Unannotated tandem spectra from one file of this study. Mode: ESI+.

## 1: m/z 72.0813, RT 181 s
moz:41.0382; y:3.4
moz:42.0341; y:39.2
moz:42.2229; y:2.4
moz:43.0545; y:6.2
moz:44.0501; y:15.1
moz:45.0527; y:10.3
moz:53.0399; y:7.3
moz:55.0548; y:37.7
moz:56.0494; y:34.7
moz:57.0582; y:100.0
moz:70.0635; y:5.5

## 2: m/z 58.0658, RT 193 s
moz:41.0390; y:41.2
moz:42.0346; y:89.1
moz:43.0425; y:100.0
moz:56.0498; y:4.0
moz:58.0660; y:71.9

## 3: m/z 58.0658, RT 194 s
moz:41.0390; y:40.3
moz:42.0343; y:100.0
moz:43.0422; y:85.8
moz:58.0655; y:65.5

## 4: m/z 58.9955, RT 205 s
moz:41.0382; y:1.7
moz:42.0338; y:10.1
moz:42.0410; y:7.2
moz:43.0421; y:8.9
moz:44.0456; y:3.7
moz:44.9803; y:3.1
moz:56.9804; y:2.6
moz:58.9954; y:100.0

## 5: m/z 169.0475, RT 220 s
moz:42.0335; y:49.0
moz:43.0193; y:40.6
moz:50.9541; y:36.1
moz:56.9425; y:60.4
moz:95.0673; y:42.0
moz:96.9381; y:47.8
moz:99.0016; y:43.6
moz:99.0174; y:32.7
moz:100.0741; y:37.0
moz:112.1106; y:56.5
moz:125.0695; y:100.0
moz:132.9068; y:37.4
moz:141.0416; y:44.4
moz:142.8692; y:41.0

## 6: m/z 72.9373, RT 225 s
moz:42.0344; y:2.7
moz:43.0175; y:8.9
moz:43.0377; y:2.8
moz:44.9808; y:4.8
moz:51.0224; y:3.6
moz:53.0386; y:1.6
moz:55.9344; y:56.3
moz:56.0578; y:1.8
moz:56.9641; y:3.4
moz:57.0578; y:16.2
moz:72.9371; y:100.0

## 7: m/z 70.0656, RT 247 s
moz:41.0396; y:5.4
moz:42.0330; y:9.5
moz:43.0371; y:3.5
moz:43.0543; y:7.7
moz:44.0510; y:4.0
moz:53.0385; y:1.3
moz:68.0504; y:12.7
moz:70.0652; y:100.0

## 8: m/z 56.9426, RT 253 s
moz:40.0456; y:3.4
moz:42.0335; y:15.4
moz:56.9423; y:100.0

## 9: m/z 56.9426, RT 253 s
moz:40.0215; y:2.5
moz:41.0265; y:6.6
moz:56.9423; y:100.0

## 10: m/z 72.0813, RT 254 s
moz:42.0343; y:51.6
moz:44.0496; y:13.5
moz:53.0384; y:18.4
moz:55.0539; y:20.1
moz:55.9345; y:2.6
moz:55.9572; y:9.7
moz:56.0498; y:54.3
moz:57.0577; y:100.0
moz:72.0811; y:21.7

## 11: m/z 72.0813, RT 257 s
moz:42.0340; y:63.6
moz:42.1999; y:2.1
moz:44.0497; y:12.6
moz:55.0550; y:51.4
moz:55.9347; y:10.3
moz:56.0492; y:26.2
moz:57.0580; y:100.0
moz:72.0808; y:6.8

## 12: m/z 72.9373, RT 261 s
moz:42.0349; y:6.2
moz:43.0005; y:3.1
moz:44.0488; y:2.9
moz:44.9927; y:5.9
moz:55.0559; y:3.5
moz:55.9346; y:91.4
moz:56.0555; y:2.9
moz:56.9641; y:5.9
moz:57.0573; y:10.7
moz:58.0634; y:5.2
moz:72.9373; y:100.0

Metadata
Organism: Homo sapiens
Instrument: 6545 Q-TOF LC/MS
Dose: 15 uL injection
Dataset: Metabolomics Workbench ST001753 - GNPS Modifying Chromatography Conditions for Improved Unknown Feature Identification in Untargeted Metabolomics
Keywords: GNPS
